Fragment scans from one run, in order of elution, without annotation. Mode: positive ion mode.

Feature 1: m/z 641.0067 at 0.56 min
m/z & Height \\
182.0702 & 42 \\
194.1785 & 29 \\
198.9055 & 40 \\
205.0203 & 29 \\
227.9166 & 31 \\
303.0387 & 60 \\
306.9331 & 36 \\
336.1660 & 55 \\
357.8344 & 36 \\
442.9940 & 36 \\
503.2573 & 35 \\
542.0214 & 44 \\
559.9047 & 36 \\
578.0474 & 44 \\
581.7110 & 58 \\
594.7889 & 62 \\
602.0267 & 100 \\
619.9663 & 38 \\
622.0233 & 29 \\
637.9807 & 42 \\
641.0021 & 64 \\

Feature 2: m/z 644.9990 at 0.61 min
m/z & Height \\
292.9344 & 72 \\
349.0645 & 43 \\
416.9861 & 62 \\
418.8999 & 55 \\
538.0057 & 45 \\
572.1621 & 34 \\
572.3840 & 85 \\
608.4498 & 34 \\
613.4217 & 34 \\
641.5201 & 100 \\

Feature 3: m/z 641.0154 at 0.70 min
m/z & Height \\
228.9749 & 19 \\
261.9472 & 13 \\
286.9064 & 16 \\
290.8373 & 13 \\
299.8890 & 22 \\
310.9942 & 19 \\
319.1927 & 16 \\
393.9658 & 15 \\
409.9220 & 25 \\
413.8996 & 16 \\
419.8945 & 17 \\
444.8020 & 14 \\
475.9895 & 13 \\
488.7878 & 17 \\
509.0693 & 14 \\
535.5021 & 19 \\
537.0397 & 17 \\
602.0202 & 81 \\
641.0073 & 100 \\

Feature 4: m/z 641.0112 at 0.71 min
m/z & Height \\
183.9953 & 20 \\
203.9824 & 30 \\
226.9702 & 20 \\
247.0264 & 39 \\
332.9854 & 44 \\
352.0139 & 23 \\
367.0934 & 22 \\
460.9698 & 20 \\
511.7441 & 19 \\
518.0137 & 19 \\
540.0245 & 41 \\
542.0020 & 31 \\
551.3833 & 24 \\
552.6645 & 30 \\
599.0450 & 26 \\
602.0327 & 59 \\
603.0479 & 31 \\
603.8890 & 34 \\
605.8923 & 25 \\
620.8596 & 23 \\
632.2999 & 28 \\
641.0046 & 100 \\

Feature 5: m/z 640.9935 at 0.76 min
m/z & Height \\
191.9576 & 72 \\
204.9722 & 44 \\
324.9810 & 44 \\
333.9466 & 44 \\
351.9570 & 51 \\
391.8943 & 49 \\
439.2767 & 69 \\
442.7555 & 46 \\
455.9757 & 46 \\
501.6058 & 54 \\
518.0197 & 62 \\
520.0153 & 85 \\
521.9933 & 95 \\
524.1203 & 54 \\
526.8318 & 54 \\
540.0149 & 82 \\
541.9609 & 69 \\
543.9818 & 51 \\
571.0823 & 100 \\
593.0466 & 59 \\
602.0002 & 49 \\
603.0238 & 54 \\

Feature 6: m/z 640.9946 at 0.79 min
m/z & Height \\
131.9570 & 32 \\
163.0260 & 25 \\
245.0750 & 32 \\
249.0203 & 23 \\
252.9419 & 21 \\
282.8004 & 27 \\
303.9622 & 23 \\
312.9392 & 25 \\
332.9236 & 24 \\
351.9649 & 22 \\
357.9565 & 35 \\
371.9749 & 42 \\
373.9628 & 26 \\
418.0871 & 27 \\
453.9793 & 22 \\
475.1216 & 26 \\
547.0265 & 22 \\
548.1741 & 24 \\
562.0234 & 24 \\
602.0171 & 100 \\
639.0949 & 23 \\
641.0015 & 73 \\

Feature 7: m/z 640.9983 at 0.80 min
m/z & Height \\
192.9834 & 22 \\
226.8997 & 20 \\
275.0412 & 37 \\
287.9404 & 24 \\
355.2509 & 20 \\
372.8782 & 19 \\
373.9616 & 19 \\
391.9778 & 29 \\
417.2194 & 20 \\
448.7196 & 21 \\
497.9932 & 25 \\
500.0926 & 21 \\
537.9524 & 31 \\
583.0152 & 33 \\
602.0264 & 97 \\
603.0259 & 53 \\
641.0056 & 100 \\

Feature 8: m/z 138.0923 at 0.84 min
m/z & Height \\
127.9555 & 5 \\
136.0418 & 10 \\
138.0909 & 100 \\

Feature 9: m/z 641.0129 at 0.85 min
m/z & Height \\
208.9281 & 49 \\
300.8105 & 47 \\
313.9443 & 42 \\
335.9519 & 36 \\
372.8542 & 38 \\
377.4217 & 100 \\
502.0111 & 45 \\
512.7596 & 43 \\
532.7148 & 45 \\
534.9347 & 57 \\
537.9479 & 62 \\
540.0294 & 42 \\
553.0547 & 36 \\
561.9980 & 36 \\
567.7766 & 43 \\
582.0148 & 47 \\
589.1506 & 45 \\
602.0147 & 62 \\
602.5839 & 43 \\
602.6487 & 64 \\
603.0558 & 43 \\
641.0037 & 74 \\

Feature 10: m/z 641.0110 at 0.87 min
m/z & Height \\
170.9946 & 32 \\
237.0613 & 15 \\
261.1268 & 19 \\
285.9500 & 22 \\
287.8714 & 15 \\
307.8997 & 20 \\
333.2098 & 15 \\
357.9601 & 21 \\
362.0003 & 15 \\
365.1223 & 17 \\
376.1671 & 15 \\
384.7553 & 17 \\
432.9445 & 16 \\
455.9845 & 25 \\
472.9387 & 13 \\
511.7898 & 15 \\
517.9983 & 19 \\
543.1846 & 26 \\
557.9516 & 14 \\
602.0261 & 38 \\
613.1253 & 16 \\
641.0043 & 100 \\

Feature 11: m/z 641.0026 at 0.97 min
m/z & Height \\
82.0653 & 21 \\
179.8808 & 30 \\
289.9510 & 40 \\
290.0088 & 31 \\
319.9526 & 28 \\
342.8312 & 22 \\
391.9900 & 21 \\
396.9553 & 22 \\
433.9799 & 24 \\
436.8216 & 21 \\
439.9685 & 22 \\
462.3719 & 32 \\
470.4594 & 43 \\
538.0069 & 28 \\
562.0072 & 20 \\
582.0016 & 18 \\
597.9617 & 48 \\
602.0208 & 84 \\
604.9471 & 48 \\
617.9753 & 20 \\
622.0037 & 23 \\
641.0025 & 100 \\

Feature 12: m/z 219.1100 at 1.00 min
m/z & Height \\
109.1055 & 22 \\
130.9978 & 14 \\
137.9271 & 22 \\
146.0784 & 14 \\
156.1049 & 13 \\
165.9468 & 20 \\
190.1214 & 15 \\
194.9488 & 14 \\
196.9346 & 24 \\
196.9582 & 19 \\
197.0132 & 18 \\
207.0552 & 18 \\
216.0607 & 25 \\
217.1070 & 100 \\
219.1109 & 79 \\

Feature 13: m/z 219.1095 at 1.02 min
m/z & Height \\
126.0466 & 18 \\
174.0588 & 19 \\
194.9443 & 52 \\
194.9984 & 20 \\
213.9778 & 14 \\
217.1044 & 96 \\
219.1100 & 100 \\

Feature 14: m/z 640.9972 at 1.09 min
m/z & Height \\
225.9295 & 20 \\
229.0144 & 45 \\
248.9797 & 31 \\
251.9093 & 23 \\
269.9346 & 18 \\
316.9530 & 22 \\
329.2057 & 19 \\
335.1540 & 21 \\
349.0027 & 26 \\
371.9718 & 20 \\
455.9902 & 18 \\
463.9852 & 18 \\
491.9221 & 28 \\
521.9911 & 31 \\
541.9866 & 23 \\
602.0205 & 100 \\
606.1130 & 17 \\
638.0087 & 35 \\
640.9967 & 87 \\

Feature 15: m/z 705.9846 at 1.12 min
m/z & Height \\
242.1438 & 7 \\
314.8236 & 7 \\
374.9253 & 10 \\
399.0183 & 8 \\
476.0124 & 6 \\
478.2217 & 7 \\
507.0839 & 7 \\
535.9426 & 7 \\
538.0163 & 7 \\
553.9446 & 7 \\
573.9285 & 9 \\
582.0159 & 11 \\
602.0138 & 19 \\
611.2458 & 9 \\
622.0267 & 7 \\
633.9302 & 7 \\
637.6683 & 10 \\
644.0107 & 100 \\
645.0218 & 17 \\
646.0158 & 8 \\
669.9188 & 6 \\
705.9825 & 34 \\

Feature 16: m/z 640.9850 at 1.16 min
m/z & Height \\
165.1760 & 67 \\
167.9425 & 44 \\
224.9238 & 41 \\
246.9334 & 52 \\
286.9790 & 30 \\
290.0075 & 43 \\
290.9314 & 31 \\
297.1095 & 43 \\
330.9479 & 54 \\
350.9686 & 54 \\
455.9853 & 57 \\
462.8412 & 46 \\
517.9969 & 39 \\
518.5369 & 39 \\
519.9185 & 46 \\
538.0015 & 52 \\
548.6295 & 41 \\
563.0224 & 41 \\
582.0187 & 59 \\
602.0139 & 100 \\
617.9644 & 41 \\
631.6212 & 65 \\

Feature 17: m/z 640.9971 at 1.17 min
m/z & Height \\
173.0289 & 30 \\
192.9351 & 33 \\
252.9317 & 42 \\
322.8618 & 30 \\
323.2360 & 43 \\
363.0161 & 28 \\
366.9361 & 30 \\
393.9449 & 40 \\
418.8811 & 32 \\
457.9832 & 33 \\
477.9768 & 47 \\
489.9773 & 40 \\
496.9859 & 30 \\
518.0176 & 37 \\
534.8386 & 62 \\
542.0095 & 42 \\
543.0002 & 37 \\
556.0741 & 42 \\
561.9878 & 32 \\
582.0049 & 40 \\
602.0176 & 65 \\
603.0294 & 100 \\

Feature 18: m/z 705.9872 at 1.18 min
m/z & Height \\
168.0013 & 8 \\
272.0915 & 14 \\
331.9650 & 8 \\
352.0298 & 9 \\
363.9894 & 12 \\
392.7880 & 8 \\
413.0521 & 8 \\
413.9710 & 9 \\
418.9239 & 11 \\
455.9897 & 11 \\
469.3878 & 9 \\
553.7551 & 8 \\
599.3993 & 14 \\
602.0308 & 22 \\
620.6884 & 9 \\
621.9131 & 8 \\
622.0294 & 14 \\
623.9700 & 8 \\
643.7897 & 8 \\
644.0132 & 100 \\
645.0066 & 27 \\
685.0402 & 8 \\

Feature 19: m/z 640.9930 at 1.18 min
m/z & Height \\
271.9290 & 21 \\
287.0531 & 17 \\
328.9045 & 21 \\
332.7948 & 14 \\
333.8908 & 19 \\
334.9262 & 19 \\
342.7841 & 17 \\
378.8327 & 13 \\
450.8664 & 14 \\
501.2336 & 18 \\
520.0247 & 29 \\
529.1962 & 19 \\
541.9955 & 15 \\
551.0289 & 15 \\
562.0032 & 16 \\
569.8521 & 17 \\
584.7721 & 13 \\
595.2441 & 15 \\
602.0253 & 39 \\
603.0117 & 16 \\
637.9707 & 12 \\
641.0021 & 100 \\

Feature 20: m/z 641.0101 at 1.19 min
m/z & Height \\
213.9907 & 15 \\
224.9808 & 22 \\
229.9207 & 20 \\
313.9525 & 17 \\
327.8580 & 19 \\
328.9460 & 24 \\
362.9893 & 19 \\
422.9528 & 24 \\
455.9896 & 31 \\
475.9717 & 17 \\
521.8146 & 18 \\
521.8679 & 31 \\
602.0234 & 92 \\
622.0313 & 20 \\
625.1695 & 15 \\
641.0010 & 100 \\

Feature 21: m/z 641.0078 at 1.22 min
m/z & Height \\
125.9968 & 22 \\
150.8634 & 28 \\
206.9727 & 25 \\
249.9054 & 30 \\
263.9527 & 18 \\
271.0527 & 36 \\
322.9793 & 22 \\
329.9739 & 19 \\
344.8849 & 27 \\
393.9572 & 28 \\
403.1433 & 27 \\
414.8672 & 20 \\
430.7531 & 33 \\
449.0242 & 18 \\
452.4310 & 28 \\
472.7094 & 25 \\
571.7653 & 38 \\
596.8861 & 26 \\
597.9510 & 64 \\
602.0235 & 30 \\
603.0255 & 30 \\
641.0064 & 100 \\

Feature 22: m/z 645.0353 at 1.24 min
m/z & Height \\
228.9691 & 97 \\
270.9565 & 57 \\
288.9377 & 67 \\
318.8333 & 77 \\
335.0106 & 83 \\
340.9655 & 67 \\
508.9213 & 60 \\
530.1155 & 93 \\
571.9219 & 57 \\
575.1494 & 67 \\
577.7534 & 70 \\
602.0095 & 77 \\
604.0439 & 87 \\
639.9750 & 73 \\
642.9839 & 100 \\

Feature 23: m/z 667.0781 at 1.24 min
m/z & Height \\
226.9802 & 7 \\
247.9375 & 8 \\
252.9344 & 6 \\
288.9270 & 9 \\
377.8188 & 5 \\
393.9675 & 6 \\
455.9922 & 7 \\
493.1914 & 7 \\
509.0022 & 5 \\
527.2992 & 5 \\
557.2144 & 7 \\
616.2559 & 5 \\
621.7070 & 8 \\
621.7809 & 5 \\
622.0312 & 100 \\
622.2712 & 7 \\
623.0308 & 23 \\
649.9113 & 6 \\

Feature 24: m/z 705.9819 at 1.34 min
m/z & Height \\
248.9370 & 7 \\
248.9851 & 7 \\
259.3031 & 8 \\
287.9509 & 9 \\
316.9405 & 8 \\
351.9704 & 7 \\
353.9575 & 9 \\
364.8273 & 8 \\
414.7481 & 6 \\
469.7774 & 9 \\
478.9132 & 9 \\
519.9956 & 13 \\
570.7672 & 7 \\
601.8112 & 8 \\
602.0152 & 31 \\
604.9470 & 8 \\
644.0070 & 100 \\
645.0079 & 6 \\
683.9776 & 7 \\
685.9832 & 8 \\
699.0905 & 8 \\
705.9841 & 39 \\

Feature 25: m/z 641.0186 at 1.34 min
m/z & Height \\
274.9367 & 32 \\
287.9529 & 33 \\
331.1102 & 30 \\
334.9910 & 58 \\
371.0190 & 30 \\
379.8242 & 42 \\
396.9445 & 32 \\
415.9809 & 42 \\
437.7016 & 44 \\
454.0025 & 35 \\
476.9691 & 56 \\
506.7977 & 37 \\
509.6607 & 33 \\
538.0084 & 32 \\
540.0049 & 46 \\
546.0230 & 47 \\
555.7716 & 54 \\
562.0282 & 56 \\
568.9666 & 39 \\
602.0195 & 100 \\
602.1416 & 46 \\
636.0142 & 32 \\

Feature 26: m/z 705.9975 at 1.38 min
m/z & Height \\
83.0219 & 6 \\
89.1055 & 7 \\
170.9631 & 4 \\
280.9521 & 5 \\
332.9348 & 6 \\
392.9790 & 4 \\
415.9756 & 7 \\
497.9797 & 4 \\
508.7784 & 5 \\
517.9788 & 5 \\
524.1962 & 6 \\
541.9626 & 4 \\
579.7627 & 5 \\
582.0162 & 4 \\
602.0398 & 11 \\
607.1207 & 6 \\
624.9534 & 5 \\
644.0157 & 100 \\
644.9791 & 4 \\
645.0135 & 12 \\
685.9745 & 7 \\
703.1485 & 6 \\

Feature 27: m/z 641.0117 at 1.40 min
m/z & Height \\
201.9732 & 16 \\
245.9768 & 13 \\
290.9059 & 15 \\
309.9586 & 20 \\
311.9562 & 19 \\
331.2218 & 17 \\
333.9570 & 21 \\
354.7547 & 26 \\
376.9590 & 22 \\
393.9668 & 31 \\
403.7309 & 25 \\
466.7925 & 14 \\
525.0062 & 17 \\
540.0193 & 27 \\
543.0071 & 13 \\
559.0252 & 13 \\
579.9680 & 18 \\
584.9513 & 22 \\
602.0101 & 61 \\
605.0787 & 16 \\
617.9661 & 15 \\
641.0027 & 100 \\

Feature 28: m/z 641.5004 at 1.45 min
m/z & Height \\
207.9588 & 18 \\
245.9771 & 17 \\
247.9309 & 21 \\
309.9437 & 17 \\
314.9527 & 17 \\
368.9859 & 19 \\
373.9102 & 20 \\
501.9930 & 17 \\
538.0178 & 16 \\
538.2957 & 22 \\
582.0051 & 31 \\
602.0177 & 100 \\
622.0401 & 17 \\
637.9792 & 20 \\

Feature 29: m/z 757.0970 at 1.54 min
m/z & Height \\
136.0739 & 10 \\
139.0480 & 6 \\
140.0682 & 13 \\
168.9717 & 8 \\
261.8801 & 6 \\
309.9542 & 14 \\
382.8771 & 8 \\
411.9852 & 7 \\
441.9776 & 6 \\
447.4523 & 8 \\
447.5018 & 8 \\
477.4279 & 8 \\
519.9998 & 10 \\
570.7883 & 6 \\
582.0237 & 9 \\
594.4693 & 8 \\
644.0129 & 100 \\
645.0172 & 31 \\
705.9979 & 9 \\
711.9150 & 10 \\
730.9275 & 6 \\
732.9352 & 6 \\

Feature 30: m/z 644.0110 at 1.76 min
m/z & Height \\
178.9272 & 4 \\
212.9167 & 2 \\
243.9326 & 3 \\
313.2109 & 3 \\
376.1234 & 2 \\
393.9641 & 3 \\
414.8404 & 4 \\
435.9942 & 3 \\
450.8783 & 3 \\
451.1538 & 3 \\
477.9225 & 3 \\
520.0035 & 2 \\
562.0004 & 2 \\
583.0064 & 4 \\
602.0182 & 19 \\
602.9974 & 3 \\
622.0040 & 3 \\
641.0095 & 20 \\
641.4998 & 11 \\
641.7350 & 4 \\
642.0233 & 7 \\
644.0095 & 100 \\

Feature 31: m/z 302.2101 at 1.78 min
m/z & Height \\
102.0934 & 100 \\
123.1152 & 43 \\
146.0715 & 28 \\
161.1377 & 32 \\
184.0959 & 26 \\
211.0427 & 25 \\
218.0763 & 29 \\
224.0516 & 25 \\
256.8997 & 36 \\
270.0703 & 17 \\
284.1923 & 22 \\
285.1395 & 24 \\
288.9174 & 32 \\

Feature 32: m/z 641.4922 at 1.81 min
m/z & Height \\
204.9764 & 32 \\
269.9315 & 36 \\
275.0579 & 46 \\
291.9245 & 34 \\
322.7993 & 30 \\
328.0323 & 35 \\
341.2002 & 28 \\
391.1969 & 30 \\
413.8266 & 36 \\
436.8219 & 38 \\
436.9303 & 32 \\
443.1797 & 36 \\
450.7993 & 38 \\
455.9783 & 34 \\
500.4628 & 34 \\
501.0557 & 31 \\
562.0024 & 65 \\
563.8845 & 31 \\
582.0021 & 43 \\
585.3249 & 34 \\
602.0251 & 100 \\
617.9554 & 28 \\

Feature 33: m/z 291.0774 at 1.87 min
m/z & Height \\
84.0827 & 6 \\
100.9983 & 8 \\
139.0549 & 5 \\
145.1016 & 4 \\
151.0995 & 6 \\
159.0316 & 4 \\
172.9305 & 6 \\
228.2184 & 4 \\
231.0862 & 13 \\
247.0953 & 10 \\
257.0164 & 8 \\
274.0998 & 4 \\
275.2556 & 7 \\
289.0873 & 100 \\

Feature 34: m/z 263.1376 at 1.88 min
m/z & Height \\
131.0048 & 2 \\
184.0805 & 2 \\
206.0970 & 2 \\
261.1315 & 100 \\
263.1363 & 25 \\

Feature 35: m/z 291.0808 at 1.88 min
m/z & Height \\
133.0189 & 4 \\
151.0303 & 4 \\
177.0443 & 11 \\
177.1015 & 4 \\
204.0011 & 5 \\
204.9949 & 6 \\
205.0159 & 3 \\
221.0598 & 4 \\
228.1985 & 5 \\
231.0461 & 3 \\
231.0843 & 4 \\
249.0432 & 4 \\
249.1093 & 6 \\
280.8103 & 4 \\
289.0927 & 100 \\

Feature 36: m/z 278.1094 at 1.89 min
m/z & Height \\
145.0147 & 9 \\
162.0362 & 11 \\
163.0208 & 9 \\
190.0262 & 12 \\
203.0890 & 11 \\
218.1085 & 10 \\
221.0230 & 16 \\
226.1196 & 14 \\
226.8551 & 14 \\
240.8438 & 8 \\
250.0690 & 11 \\
275.1050 & 9 \\
276.1165 & 100 \\

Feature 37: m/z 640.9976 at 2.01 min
m/z & Height \\
154.0322 & 12 \\
168.9742 & 14 \\
212.9164 & 16 \\
270.9232 & 20 \\
288.9312 & 15 \\
290.9289 & 12 \\
330.1513 & 12 \\
347.0854 & 12 \\
348.9513 & 13 \\
371.0164 & 12 \\
380.8517 & 19 \\
399.4434 & 15 \\
411.1971 & 10 \\
475.9945 & 11 \\
507.4267 & 21 \\
511.0171 & 11 \\
533.5180 & 12 \\
565.5372 & 12 \\
574.9825 & 11 \\
576.9865 & 12 \\
602.0194 & 21 \\
641.0020 & 100 \\

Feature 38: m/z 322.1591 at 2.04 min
m/z & Height \\
114.0544 & 4 \\
115.9649 & 5 \\
137.0591 & 7 \\
165.0729 & 4 \\
188.1079 & 6 \\
199.9818 & 7 \\
230.8520 & 4 \\
238.0387 & 5 \\
277.0971 & 4 \\
286.9115 & 5 \\
294.0866 & 7 \\
299.8533 & 5 \\
303.1400 & 100 \\
304.1472 & 14 \\
304.8141 & 5 \\
320.1443 & 6 \\

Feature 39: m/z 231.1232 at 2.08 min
m/z & Height \\
137.1331 & 14 \\
151.1134 & 6 \\
159.0273 & 7 \\
183.9526 & 9 \\
188.9240 & 7 \\
195.1047 & 21 \\
200.0438 & 11 \\
202.2203 & 7 \\
213.1137 & 8 \\
231.1201 & 100 \\

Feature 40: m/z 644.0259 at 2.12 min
m/z & Height \\
80.9458 & 17 \\
107.0837 & 17 \\
278.9784 & 17 \\
283.1055 & 17 \\
294.0003 & 16 \\
313.0130 & 22 \\
356.9218 & 19 \\
385.1624 & 21 \\
430.8947 & 19 \\
446.7735 & 28 \\
462.9768 & 26 \\
497.1136 & 17 \\
497.2403 & 21 \\
499.9822 & 15 \\
509.2138 & 24 \\
539.9983 & 17 \\
564.4120 & 25 \\
577.3227 & 15 \\
584.9203 & 15 \\
602.0320 & 45 \\
603.0426 & 32 \\
641.0102 & 100 \\

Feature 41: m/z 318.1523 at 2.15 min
m/z & Height \\
84.0797 & 8 \\
88.0444 & 10 \\
89.0623 & 10 \\
99.0422 & 6 \\
120.0824 & 9 \\
140.0310 & 8 \\
154.9414 & 6 \\
159.0693 & 24 \\
176.0943 & 20 \\
176.8814 & 7 \\
185.1787 & 7 \\
198.9600 & 9 \\
202.1069 & 6 \\
216.1212 & 43 \\
231.8610 & 7 \\
263.1534 & 10 \\
278.8933 & 10 \\
303.1483 & 8 \\
316.1232 & 5 \\
316.1778 & 13 \\
316.2126 & 100 \\
318.1483 & 29 \\

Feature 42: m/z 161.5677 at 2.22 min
m/z & Height \\
100.0298 & 21 \\
100.9913 & 21 \\
113.0386 & 12 \\
116.9714 & 9 \\
122.0577 & 14 \\
124.9918 & 12 \\
126.0455 & 46 \\
133.0857 & 10 \\
135.0418 & 14 \\
139.0534 & 100 \\
143.0032 & 9 \\
145.0179 & 29 \\
148.0578 & 32 \\
149.0129 & 11 \\

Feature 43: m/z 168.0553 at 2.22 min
m/z & Height \\
84.9594 & 9 \\
102.9707 & 6 \\
104.0329 & 4 \\
117.0369 & 11 \\
122.0377 & 6 \\
123.0898 & 7 \\
125.9854 & 3 \\
126.0441 & 54 \\
134.0340 & 8 \\
138.0464 & 5 \\
139.0519 & 26 \\
145.0160 & 4 \\
148.0582 & 24 \\
148.9726 & 3 \\
155.0485 & 4 \\
157.0529 & 4 \\
163.0226 & 4 \\
168.0554 & 100 \\

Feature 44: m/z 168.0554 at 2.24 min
m/z & Height \\
80.9510 & 2 \\
84.9612 & 5 \\
91.0555 & 2 \\
100.9893 & 3 \\
102.9674 & 3 \\
117.0398 & 3 \\
126.0427 & 7 \\
133.0173 & 3 \\
133.0373 & 6 \\
139.0525 & 21 \\
145.0169 & 3 \\
146.0465 & 4 \\
148.0582 & 17 \\
155.0498 & 2 \\
155.9963 & 2 \\
159.0008 & 2 \\
160.9933 & 2 \\
168.0554 & 100 \\

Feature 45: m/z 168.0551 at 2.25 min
m/z & Height \\
84.9614 & 5 \\
105.0310 & 5 \\
113.0398 & 7 \\
114.9683 & 5 \\
125.9777 & 8 \\
126.0465 & 11 \\
132.0352 & 8 \\
132.9708 & 4 \\
133.0175 & 6 \\
139.0555 & 28 \\
143.9602 & 4 \\
143.9982 & 5 \\
146.0387 & 14 \\
148.0467 & 9 \\
149.9687 & 8 \\
150.0241 & 6 \\
151.0983 & 6 \\
168.0532 & 100 \\

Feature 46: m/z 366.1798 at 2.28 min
m/z & Height \\
117.0944 & 11 \\
130.0682 & 16 \\
134.0737 & 13 \\
136.0820 & 20 \\
136.1080 & 12 \\
173.9576 & 12 \\
176.0724 & 11 \\
196.0018 & 13 \\
233.0674 & 10 \\
234.9492 & 19 \\
263.1102 & 11 \\
278.0050 & 15 \\
284.9653 & 13 \\
294.0138 & 10 \\
307.0942 & 11 \\
308.0503 & 17 \\
315.2216 & 11 \\
317.1859 & 11 \\
321.1265 & 20 \\
347.1715 & 100 \\
348.1732 & 26 \\
366.1839 & 16 \\

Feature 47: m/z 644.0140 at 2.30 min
m/z & Height \\
129.0687 & 7 \\
215.0617 & 10 \\
233.9544 & 7 \\
274.9297 & 6 \\
339.0007 & 8 \\
373.9666 & 7 \\
382.9724 & 6 \\
447.2528 & 9 \\
481.0684 & 6 \\
525.0795 & 6 \\
554.5105 & 7 \\
583.0166 & 9 \\
597.9248 & 8 \\
602.0169 & 25 \\
603.0141 & 6 \\
612.6915 & 7 \\
619.0447 & 7 \\
622.0453 & 12 \\
624.1810 & 7 \\
641.0125 & 13 \\
641.5184 & 6 \\
644.0121 & 100 \\

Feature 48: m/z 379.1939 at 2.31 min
m/z & Height \\
133.9711 & 9 \\
157.9705 & 7 \\
165.0070 & 7 \\
206.1658 & 9 \\
209.9542 & 9 \\
211.0468 & 7 \\
225.0599 & 12 \\
225.1040 & 12 \\
226.8403 & 8 \\
227.1961 & 11 \\
235.0696 & 11 \\
243.1235 & 8 \\
261.8437 & 10 \\
274.8602 & 11 \\
301.1935 & 10 \\
303.1455 & 7 \\
325.9877 & 13 \\
329.1456 & 8 \\
361.1457 & 28 \\
377.1429 & 8 \\
377.2058 & 9 \\
379.1941 & 100 \\

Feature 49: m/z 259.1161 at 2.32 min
m/z & Height \\
111.0457 & 3 \\
177.1254 & 5 \\
196.9442 & 4 \\
211.9135 & 4 \\
234.9516 & 5 \\
247.1285 & 6 \\
253.0379 & 3 \\
257.2493 & 3 \\
259.1142 & 100 \\

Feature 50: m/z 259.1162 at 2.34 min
m/z & Height \\
147.0802 & 9 \\
187.0932 & 6 \\
210.9845 & 7 \\
218.9300 & 6 \\
227.0265 & 7 \\
231.0796 & 11 \\
241.0731 & 6 \\
259.1148 & 100 \\

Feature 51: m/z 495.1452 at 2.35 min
m/z & Height \\
118.9138 & 6 \\
134.0266 & 5 \\
137.0588 & 5 \\
151.0417 & 7 \\
165.0387 & 9 \\
184.9244 & 6 \\
195.0546 & 6 \\
312.8762 & 9 \\
316.1948 & 7 \\
342.0054 & 8 \\
342.1044 & 6 \\
375.1946 & 23 \\
382.0310 & 7 \\
397.0882 & 7 \\
405.2237 & 7 \\
407.7409 & 6 \\
423.0601 & 5 \\
445.1816 & 6 \\
455.9543 & 6 \\
475.9263 & 6 \\
482.7546 & 5 \\
495.1482 & 100 \\

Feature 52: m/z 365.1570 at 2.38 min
m/z & Height \\
101.0403 & 2 \\
143.0045 & 3 \\
156.1343 & 2 \\
185.0267 & 2 \\
189.0421 & 3 \\
269.0457 & 2 \\
305.1694 & 3 \\
363.1045 & 3 \\
363.1628 & 86 \\
365.1577 & 100 \\

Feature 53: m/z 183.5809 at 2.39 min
m/z & Height \\
96.9371 & 8 \\
97.9684 & 24 \\
100.9885 & 7 \\
113.9658 & 9 \\
117.0402 & 6 \\
123.0461 & 8 \\
133.0846 & 8 \\
138.0938 & 6 \\
139.0526 & 32 \\
141.9590 & 31 \\
145.0185 & 21 \\
147.1213 & 6 \\
148.0588 & 38 \\
161.0668 & 100 \\
162.0691 & 15 \\
163.0291 & 20 \\
172.9764 & 9 \\
178.9825 & 8 \\
181.0447 & 7 \\
182.0604 & 15 \\
182.0805 & 15 \\

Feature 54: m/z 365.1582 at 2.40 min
m/z & Height \\
305.1584 & 7 \\
363.1634 & 100 \\
365.1595 & 14 \\

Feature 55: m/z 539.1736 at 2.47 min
m/z & Height \\
142.9382 & 7 \\
153.1010 & 9 \\
167.0551 & 8 \\
179.0824 & 10 \\
216.9832 & 9 \\
217.1349 & 9 \\
246.1321 & 8 \\
247.0590 & 9 \\
274.0304 & 8 \\
327.0212 & 9 \\
404.1339 & 8 \\
419.2223 & 25 \\
427.1973 & 8 \\
432.8610 & 8 \\
435.2141 & 10 \\
439.2375 & 9 \\
460.3033 & 10 \\
476.0981 & 11 \\
528.0674 & 8 \\
536.2280 & 10 \\
537.1202 & 9 \\
539.1686 & 100 \\

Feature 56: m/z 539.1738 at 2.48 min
m/z & Height \\
152.0603 & 4 \\
205.0402 & 5 \\
219.1220 & 4 \\
239.0904 & 4 \\
263.1047 & 4 \\
379.0883 & 4 \\
382.7442 & 4 \\
383.1755 & 5 \\
386.3149 & 4 \\
419.2200 & 17 \\
420.2272 & 5 \\
426.1680 & 4 \\
433.0350 & 4 \\
458.6597 & 6 \\
489.7005 & 5 \\
523.2567 & 5 \\
533.6464 & 4 \\
536.2444 & 6 \\
537.1486 & 5 \\
537.2476 & 7 \\
537.2772 & 5 \\
539.1733 & 100 \\

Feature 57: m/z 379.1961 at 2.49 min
m/z & Height \\
115.9602 & 3 \\
116.0443 & 4 \\
199.0733 & 3 \\
224.0591 & 5 \\
228.8578 & 5 \\
232.8850 & 3 \\
241.9222 & 4 \\
271.1559 & 3 \\
272.9511 & 3 \\
280.1231 & 4 \\
302.8953 & 3 \\
319.0578 & 3 \\
319.1349 & 13 \\
320.1449 & 3 \\
320.2304 & 4 \\
334.1703 & 3 \\
347.1431 & 4 \\
356.4323 & 5 \\
361.3311 & 4 \\
377.1411 & 100 \\
377.1964 & 3 \\
379.1935 & 28 \\

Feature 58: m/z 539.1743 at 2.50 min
m/z & Height \\
109.0019 & 15 \\
219.1155 & 8 \\
277.0892 & 8 \\
283.1007 & 8 \\
303.9945 & 11 \\
372.1368 & 10 \\
376.2086 & 8 \\
377.1494 & 10 \\
383.0843 & 13 \\
384.7074 & 9 \\
396.1122 & 13 \\
397.0516 & 11 \\
419.2362 & 8 \\
426.1774 & 8 \\
437.2162 & 13 \\
440.2499 & 10 \\
452.5291 & 11 \\
479.2371 & 9 \\
481.0963 & 12 \\
521.1370 & 10 \\
523.2614 & 13 \\
539.1732 & 100 \\

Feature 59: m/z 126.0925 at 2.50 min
m/z & Height \\
79.0530 & 5 \\
84.9595 & 31 \\
91.0594 & 7 \\
124.0422 & 8 \\
126.0926 & 100 \\

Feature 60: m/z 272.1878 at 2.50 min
m/z & Height \\
92.0503 & 7 \\
108.0436 & 28 \\
110.0621 & 2 \\
116.0300 & 11 \\
120.0777 & 4 \\
122.0982 & 5 \\
123.1199 & 13 \\
140.0388 & 3 \\
155.9724 & 3 \\
156.0127 & 100 \\
157.0126 & 3 \\
158.0148 & 5 \\
159.0947 & 5 \\
170.9368 & 4 \\
172.1400 & 4 \\
177.9792 & 3 \\
183.9864 & 3 \\
205.0903 & 4 \\
231.0801 & 6 \\
251.0919 & 5 \\
253.1953 & 3 \\
272.1891 & 7 \\

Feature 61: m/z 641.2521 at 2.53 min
m/z & Height \\
89.0608 & 18 \\
133.0876 & 37 \\
156.0133 & 13 \\
177.1123 & 18 \\
265.1693 & 3 \\
271.0328 & 17 \\
272.0355 & 2 \\
283.1835 & 2 \\
371.2287 & 100 \\
372.2305 & 29 \\
602.0267 & 2 \\

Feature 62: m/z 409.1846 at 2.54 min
m/z & Height \\
349.1834 & 12 \\
407.1893 & 100 \\
409.1877 & 11 \\

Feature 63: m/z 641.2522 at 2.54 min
m/z & Height \\
89.0602 & 14 \\
133.0874 & 15 \\
134.0908 & 2 \\
156.0123 & 9 \\
177.1122 & 11 \\
271.0359 & 10 \\
327.2078 & 2 \\
371.2289 & 100 \\
372.2332 & 16 \\
373.2374 & 3 \\
602.0254 & 3 \\

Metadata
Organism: Homo sapiens
Acquired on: maXis
Study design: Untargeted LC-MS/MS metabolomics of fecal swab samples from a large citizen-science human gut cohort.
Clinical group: unhealthy (not otherwise specified)
Extract: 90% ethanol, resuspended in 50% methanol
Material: feces
Title: AmericanGut3K dataset
